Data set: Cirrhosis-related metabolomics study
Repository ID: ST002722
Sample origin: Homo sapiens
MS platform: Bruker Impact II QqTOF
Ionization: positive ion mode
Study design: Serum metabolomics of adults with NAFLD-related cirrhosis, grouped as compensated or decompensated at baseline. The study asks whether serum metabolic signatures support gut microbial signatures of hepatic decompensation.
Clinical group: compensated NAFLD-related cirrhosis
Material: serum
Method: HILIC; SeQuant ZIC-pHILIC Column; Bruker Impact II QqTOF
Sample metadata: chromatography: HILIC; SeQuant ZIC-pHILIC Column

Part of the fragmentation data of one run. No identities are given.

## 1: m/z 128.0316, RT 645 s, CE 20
84.045	100

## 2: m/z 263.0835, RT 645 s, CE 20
203.053	100

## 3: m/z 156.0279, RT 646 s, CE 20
110.071	100

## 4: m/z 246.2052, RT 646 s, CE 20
246.205	100

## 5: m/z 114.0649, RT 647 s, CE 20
70.065	100

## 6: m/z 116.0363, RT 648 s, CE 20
70.065	100

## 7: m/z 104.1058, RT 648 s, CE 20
104.108	100

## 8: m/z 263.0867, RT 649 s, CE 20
203.053	100

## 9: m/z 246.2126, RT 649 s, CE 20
246.207	100

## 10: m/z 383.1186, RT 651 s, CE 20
203.053	100

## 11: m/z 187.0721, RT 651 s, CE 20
127.087	100

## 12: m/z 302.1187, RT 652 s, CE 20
302.122	100

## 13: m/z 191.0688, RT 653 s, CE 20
74.024	100

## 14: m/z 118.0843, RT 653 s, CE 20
118.086	100

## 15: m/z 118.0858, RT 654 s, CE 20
118.087	100
72.081	34

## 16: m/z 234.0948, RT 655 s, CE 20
106.050	100

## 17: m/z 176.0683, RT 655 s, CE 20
118.087	100
70.065	38

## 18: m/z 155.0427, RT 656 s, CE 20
110.071	100

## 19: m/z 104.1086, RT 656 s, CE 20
104.107	100

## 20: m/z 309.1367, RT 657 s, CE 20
130.050	100
273.108	79
291.119	67
97.029	57
225.087	54
84.044	29

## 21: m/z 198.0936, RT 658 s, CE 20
98.975	100

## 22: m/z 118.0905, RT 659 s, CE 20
118.087	100

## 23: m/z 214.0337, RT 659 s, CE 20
139.003	100
98.976	53
116.986	48

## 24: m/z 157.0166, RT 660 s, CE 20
98.976	100
110.072	64
116.988	39

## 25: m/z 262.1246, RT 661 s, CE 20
98.975	100
119.020	87
101.008	78

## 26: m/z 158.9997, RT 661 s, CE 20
98.975	100
116.987	36

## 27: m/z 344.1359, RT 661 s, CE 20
326.124	100

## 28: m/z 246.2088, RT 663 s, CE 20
246.207	100
88.076	41

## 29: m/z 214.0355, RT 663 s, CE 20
139.003	100
98.975	49
168.030	34

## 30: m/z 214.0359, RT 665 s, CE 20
139.003	100
98.975	52
168.030	24

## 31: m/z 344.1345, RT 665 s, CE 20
326.125	100

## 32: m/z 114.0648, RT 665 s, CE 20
70.065	100

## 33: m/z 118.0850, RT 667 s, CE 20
118.087	100

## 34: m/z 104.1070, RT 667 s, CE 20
104.107	100

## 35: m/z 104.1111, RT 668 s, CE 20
104.108	100

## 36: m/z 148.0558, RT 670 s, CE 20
84.044	100
130.050	20
102.055	20

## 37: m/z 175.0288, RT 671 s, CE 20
118.087	100
98.985	47

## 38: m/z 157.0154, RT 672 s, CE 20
110.072	100
98.975	76
83.061	25
116.987	22

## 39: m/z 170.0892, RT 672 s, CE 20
124.087	100
83.061	21
109.076	20
96.068	20
170.093	15
97.076	13
125.071	11
125.090	8

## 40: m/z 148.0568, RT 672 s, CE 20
84.044	100
102.055	21
130.050	13

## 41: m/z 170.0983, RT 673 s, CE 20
124.087	100
96.069	18
109.076	17
97.075	15
83.061	12
95.061	7

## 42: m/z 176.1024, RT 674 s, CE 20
118.086	100

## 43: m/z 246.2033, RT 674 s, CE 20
246.207	100
88.076	27

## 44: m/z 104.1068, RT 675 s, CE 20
104.108	100

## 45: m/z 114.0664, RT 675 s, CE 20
70.065	100

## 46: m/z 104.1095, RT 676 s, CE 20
104.108	100

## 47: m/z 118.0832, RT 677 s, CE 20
118.087	100

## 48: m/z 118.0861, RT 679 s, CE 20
118.087	100

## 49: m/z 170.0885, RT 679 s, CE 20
124.087	100
96.068	24
109.077	20
83.060	18
97.076	11
125.090	8
81.044	7

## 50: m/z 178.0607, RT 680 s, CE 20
118.086	100

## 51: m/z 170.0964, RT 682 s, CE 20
124.087	100
96.068	34
170.093	25
83.060	21
109.076	17
97.076	14

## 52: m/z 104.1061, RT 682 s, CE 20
104.107	100

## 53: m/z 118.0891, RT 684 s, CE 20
118.087	100

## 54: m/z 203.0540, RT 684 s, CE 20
137.030	100
101.008	95

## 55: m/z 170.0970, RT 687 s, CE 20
124.087	100
96.068	25
83.061	21
109.076	15
81.045	11
97.076	9

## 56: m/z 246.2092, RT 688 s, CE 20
246.207	100
88.076	23

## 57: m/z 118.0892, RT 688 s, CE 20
118.087	100

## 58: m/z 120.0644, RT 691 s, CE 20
118.086	100

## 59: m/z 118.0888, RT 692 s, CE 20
118.086	100

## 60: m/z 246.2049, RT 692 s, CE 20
246.206	100
88.076	37
